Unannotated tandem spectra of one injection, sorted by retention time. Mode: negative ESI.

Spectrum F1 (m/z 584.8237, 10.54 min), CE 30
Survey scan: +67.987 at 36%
548.822 = 999;
465.862 = 307;
403.848 = 74;
362.896 = 70;
566.795 = 66;
504.803 = 62;
499.830 = 62;
490.894 = 61;
422.856 = 57;
162.934 = 47;
548.780 = 43;
504.867 = 42;
481.819 = 41

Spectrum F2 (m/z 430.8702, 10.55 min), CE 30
59.014 = 999;
267.134 = 260;
327.926 = 140;
61.988 = 136;
146.962 = 132;
223.150 = 130;
345.882 = 118;
206.116 = 114;
293.121 = 109;
127.975 = 108;
249.120 = 97;
223.025 = 95;
135.924 = 93;
60.992 = 68;
412.966 = 65;
368.968 = 61;
257.927 = 51;
223.096 = 47;
165.068 = 41;
73.034 = 41

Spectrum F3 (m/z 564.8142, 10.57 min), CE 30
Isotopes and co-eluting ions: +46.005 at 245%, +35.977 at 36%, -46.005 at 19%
528.841 = 999;
546.861 = 481;
546.806 = 428;
461.831 = 295;
258.922 = 253;
403.867 = 253;
484.838 = 239;
528.783 = 210;
443.843 = 193;
414.825 = 186;
265.136 = 186;
488.885 = 152;
446.897 = 145;
443.862 = 145;
338.410 = 126;
528.805 = 105;
146.968 = 104;
502.854 = 103;
488.834 = 101;
484.815 = 101;
61.990 = 99;
444.857 = 96;
399.871 = 91;
461.862 = 68;
116.930 = 49;
415.810 = 47

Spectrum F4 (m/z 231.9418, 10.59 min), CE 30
61.988 = 999

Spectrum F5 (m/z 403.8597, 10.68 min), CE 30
385.934 = 999;
318.881 = 370;
258.922 = 197;
61.988 = 167;
265.155 = 156;
233.918 = 134;
317.901 = 125;
146.962 = 101;
341.888 = 97;
300.892 = 91;
43.001 = 73;
59.014 = 69;
279.912 = 58;
168.070 = 45

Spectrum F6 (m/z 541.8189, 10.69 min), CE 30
523.819 = 999;
465.881 = 942;
422.849 = 870

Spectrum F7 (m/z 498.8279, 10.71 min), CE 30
248.977 = 999;
422.856 = 504;
462.801 = 473;
194.907 = 342;
418.813 = 302;
116.931 = 200;
248.998 = 197;
462.843 = 196;
361.879 = 190;
462.789 = 179;
444.862 = 175;
384.855 = 167;
279.057 = 139;
380.846 = 130;
480.821 = 127;
146.966 = 121;
265.150 = 108;
462.914 = 107;
444.831 = 105;
422.881 = 102;
402.849 = 100;
379.854 = 97;
61.990 = 85;
318.890 = 59;
444.804 = 48

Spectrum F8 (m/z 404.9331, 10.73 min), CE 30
386.905 = 999;
386.934 = 639;
342.872 = 523;
116.930 = 275;
342.901 = 261;
59.014 = 260;
218.870 = 209;
328.929 = 102;
319.865 = 101;
258.925 = 91;
61.985 = 89;
43.003 = 56

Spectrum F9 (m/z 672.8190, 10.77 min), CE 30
569.860 = 999;
618.852 = 599;
551.845 = 523;
654.786 = 493;
569.830 = 446;
466.865 = 390;
146.964 = 336;
636.913 = 304;
466.893 = 247;
440.884 = 202;
265.140 = 157;
468.848 = 156;
551.869 = 134;
569.753 = 115;
551.816 = 113;
525.834 = 104;
121.945 = 73;
587.803 = 58;
92.928 = 46

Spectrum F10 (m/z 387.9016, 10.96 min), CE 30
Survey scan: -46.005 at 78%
302.923 = 999;
61.989 = 904;
59.013 = 882;
146.963 = 795;
116.929 = 620;
302.044 = 570;
305.829 = 430;
236.003 = 378

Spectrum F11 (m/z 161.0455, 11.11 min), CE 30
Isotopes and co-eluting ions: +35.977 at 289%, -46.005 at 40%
116.927 = 999;
125.900 = 230;
60.994 = 230;
99.925 = 203;
143.894 = 166;
59.015 = 143;
123.908 = 78;
123.898 = 64;
65.998 = 63;
117.931 = 61;
100.923 = 56;
66.008 = 47;
57.036 = 46

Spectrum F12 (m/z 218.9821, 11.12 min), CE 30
116.929 = 999;
200.964 = 957;
201.851 = 656;
157.129 = 624;
59.013 = 621;
117.932 = 598;
61.988 = 595;
148.038 = 519;
76.969 = 507;
101.925 = 502;
119.017 = 475;
163.115 = 454;
159.034 = 448;
147.020 = 431;
100.946 = 428;
139.007 = 419;
201.859 = 404;
121.021 = 391;
165.899 = 366;
147.012 = 355;
79.959 = 350;
154.944 = 265;
158.923 = 246;
65.997 = 238;
136.940 = 198;
178.986 = 190;
138.937 = 168;
133.061 = 164

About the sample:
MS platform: ABI Sciex 6600 TripleTOF
Run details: method: HILIC, negative mode; run type: pooled QC; sample source: holobiont; material: Holobiont; chromatography: HILIC; ACQUITY UPLC BEH Amide (100 x 2.1mm,1.7um)
Data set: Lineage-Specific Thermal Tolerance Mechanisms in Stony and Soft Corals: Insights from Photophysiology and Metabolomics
